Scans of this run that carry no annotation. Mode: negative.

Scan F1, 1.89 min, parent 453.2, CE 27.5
231.0 [100]
337.2 [7]
221.2 [6]
435.2 [4]
232.1 [4]
213.2 [3]
343.3 [3]
187.1 [2]
434.1 [2]

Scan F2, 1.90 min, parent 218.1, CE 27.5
174.0 [100]
175.1 [8]

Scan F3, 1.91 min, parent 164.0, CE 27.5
147.0 [100]
164.0 [36]
71.9 [3]

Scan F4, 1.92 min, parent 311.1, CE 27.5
267.0 [100]
249.0 [71]
225.1 [5]

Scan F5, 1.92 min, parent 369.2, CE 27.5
351.1 [100]
259.0 [31]
333.2 [27]
261.2 [21]
279.0 [14]
190.0 [12]
369.2 [12]
352.2 [5]
199.0 [4]
243.0 [4]
260.1 [3]
207.0 [3]
288.3 [3]
164.1 [3]
323.0 [3]
321.1 [3]
202.0 [2]
289.0 [2]

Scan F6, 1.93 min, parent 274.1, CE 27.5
194.0 [100]
192.1 [10]
195.0 [9]

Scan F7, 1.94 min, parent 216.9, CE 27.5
136.9 [100]
80.9 [17]
217.0 [9]
138.0 [9]
79.9 [6]
96.9 [2]

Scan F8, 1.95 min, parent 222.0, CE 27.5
178.2 [100]

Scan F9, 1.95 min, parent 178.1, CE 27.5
178.0 [100]
58.0 [8]
119.0 [1]
136.1 [1]
149.2 [1]

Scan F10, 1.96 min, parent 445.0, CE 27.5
222.2 [100]
178.1 [24]

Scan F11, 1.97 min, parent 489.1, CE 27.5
222.0 [100]
178.1 [53]
445.2 [5]

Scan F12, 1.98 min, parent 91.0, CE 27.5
91.1 [100]
71.0 [8]
59.0 [5]
88.9 [3]

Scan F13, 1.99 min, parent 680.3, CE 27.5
485.1 [100]
662.9 [53]
671.7 [34]
585.7 [33]
383.1 [30]
586.3 [22]
407.1 [16]
634.9 [15]
221.1 [15]
486.1 [12]
672.4 [11]
341.0 [8]
194.1 [6]
425.2 [5]
384.2 [5]
222.1 [5]
625.8 [5]
663.7 [4]
517.4 [4]
607.4 [4]
323.1 [4]
661.1 [3]
570.5 [3]
484.0 [3]
281.0 [3]
626.5 [3]
346.8 [3]
620.2 [3]

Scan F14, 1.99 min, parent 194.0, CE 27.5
149.0 [100]
194.0 [69]
179.1 [29]
121.0 [12]
150.1 [8]
166.1 [7]
179.8 [3]
139.0 [3]

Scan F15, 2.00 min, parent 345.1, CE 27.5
265.0 [100]
263.1 [19]
266.2 [14]

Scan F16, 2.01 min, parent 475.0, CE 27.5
253.0 [100]

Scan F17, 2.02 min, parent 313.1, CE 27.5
233.0 [100]
234.0 [12]
268.0 [4]

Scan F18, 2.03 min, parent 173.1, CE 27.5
172.9 [100]
145.9 [72]
154.0 [8]
147.0 [6]
155.0 [4]
131.1 [4]
129.0 [4]
93.1 [2]

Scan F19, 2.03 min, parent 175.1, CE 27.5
175.0 [100]
159.0 [48]
147.0 [14]
148.1 [6]
160.0 [3]
146.1 [2]
130.9 [2]
157.0 [1]
94.1 [1]

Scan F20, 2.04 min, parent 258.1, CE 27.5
178.0 [100]
179.0 [9]
81.0 [6]

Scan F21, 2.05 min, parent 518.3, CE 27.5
194.0 [100]
195.1 [3]

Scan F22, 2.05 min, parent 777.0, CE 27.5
258.0 [100]
518.2 [3]

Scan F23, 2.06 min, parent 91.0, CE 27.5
91.0 [100]
71.0 [7]
59.0 [6]
89.0 [6]
60.9 [1]

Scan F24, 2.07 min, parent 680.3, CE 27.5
485.2 [100]
407.2 [44]
221.2 [24]
486.2 [15]
383.1 [15]
338.2 [14]
194.2 [13]
323.0 [7]
409.2 [5]
408.1 [5]
662.0 [4]
663.1 [3]
586.0 [3]
397.2 [3]
340.8 [2]
258.1 [2]
644.3 [2]
339.1 [2]
635.0 [2]

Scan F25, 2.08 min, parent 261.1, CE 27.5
217.0 [100]
218.0 [2]

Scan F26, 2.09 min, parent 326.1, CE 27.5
236.0 [100]
278.2 [50]
164.0 [17]
266.1 [6]
308.0 [5]
161.0 [3]
206.1 [2]

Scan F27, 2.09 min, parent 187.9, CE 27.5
144.1 [100]

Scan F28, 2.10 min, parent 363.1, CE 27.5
237.0 [100]
283.1 [13]
238.1 [12]
222.0 [10]
281.0 [4]
268.1 [4]
207.2 [3]
205.1 [2]

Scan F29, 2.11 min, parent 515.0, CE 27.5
188.1 [100]
326.0 [73]
236.1 [13]
164.1 [5]
278.0 [5]

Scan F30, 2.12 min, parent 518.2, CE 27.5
194.0 [100]
323.1 [16]
195.1 [3]

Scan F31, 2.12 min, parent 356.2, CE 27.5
194.2 [100]

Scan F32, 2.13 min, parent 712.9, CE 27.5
356.2 [100]

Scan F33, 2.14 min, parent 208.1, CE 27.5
164.0 [100]
120.0 [19]
121.1 [9]
146.1 [7]
190.1 [7]
119.0 [4]
145.1 [4]
165.1 [3]
189.1 [3]

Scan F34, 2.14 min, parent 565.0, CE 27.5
356.1 [100]
194.0 [4]

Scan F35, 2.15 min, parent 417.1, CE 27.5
208.1 [100]
207.2 [11]

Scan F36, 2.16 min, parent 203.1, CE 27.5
159.0 [100]
116.0 [25]
142.0 [10]
186.0 [9]
160.1 [4]
173.0 [3]

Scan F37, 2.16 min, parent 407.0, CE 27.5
203.2 [100]

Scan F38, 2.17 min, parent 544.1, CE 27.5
203.0 [100]

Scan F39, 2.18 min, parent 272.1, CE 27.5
192.0 [100]
254.1 [14]
190.1 [9]
193.1 [8]
153.2 [6]
210.1 [4]

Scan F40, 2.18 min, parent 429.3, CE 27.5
225.0 [100]
203.1 [26]
266.1 [12]
226.0 [11]
339.3 [9]
265.1 [6]
369.1 [5]
298.1 [3]
204.1 [3]
267.1 [3]
400.2 [2]

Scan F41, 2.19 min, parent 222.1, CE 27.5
178.0 [100]

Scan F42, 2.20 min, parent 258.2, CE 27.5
178.0 [100]
179.1 [12]
194.0 [5]

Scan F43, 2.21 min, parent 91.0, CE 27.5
90.9 [100]
71.0 [9]
59.0 [8]
88.9 [4]

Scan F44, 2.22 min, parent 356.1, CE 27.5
194.1 [100]

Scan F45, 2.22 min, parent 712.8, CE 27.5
704.2 [100]
356.2 [86]
695.2 [35]
297.1 [25]
355.2 [21]
354.0 [10]
705.0 [6]
594.9 [6]
681.4 [6]
601.8 [6]
694.4 [5]
620.1 [5]
693.6 [5]
224.9 [5]
298.2 [5]
318.3 [5]
638.4 [4]
615.3 [4]
647.8 [4]
668.1 [4]
545.3 [4]
547.3 [4]
295.0 [3]
488.6 [3]
609.0 [3]
429.2 [3]
516.2 [2]
637.4 [2]

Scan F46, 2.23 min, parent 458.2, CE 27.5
414.0 [100]
355.0 [48]
338.0 [13]
440.3 [4]
397.0 [3]
396.1 [3]
441.1 [2]

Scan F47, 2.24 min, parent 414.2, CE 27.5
397.1 [100]
396.3 [26]
398.2 [7]
190.1 [6]
355.1 [3]
304.2 [2]
353.2 [2]

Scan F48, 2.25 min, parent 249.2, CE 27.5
131.0 [100]
174.0 [9]
113.1 [4]
74.0 [3]
205.0 [3]

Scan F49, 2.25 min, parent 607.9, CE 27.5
249.0 [100]
356.1 [3]
577.3 [3]
357.2 [2]

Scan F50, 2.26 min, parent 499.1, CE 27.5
249.0 [100]

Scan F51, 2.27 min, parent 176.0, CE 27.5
175.9 [100]
148.0 [6]

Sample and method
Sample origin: Rattus norvegicus
Acquired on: Thermo Q Exactive Orbitrap
Method: negative mode, reversed phase C18-PFP
Material: brain tissue
This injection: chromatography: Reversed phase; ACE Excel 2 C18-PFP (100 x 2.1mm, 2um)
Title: Cocaine administration and withdrawal
Accession: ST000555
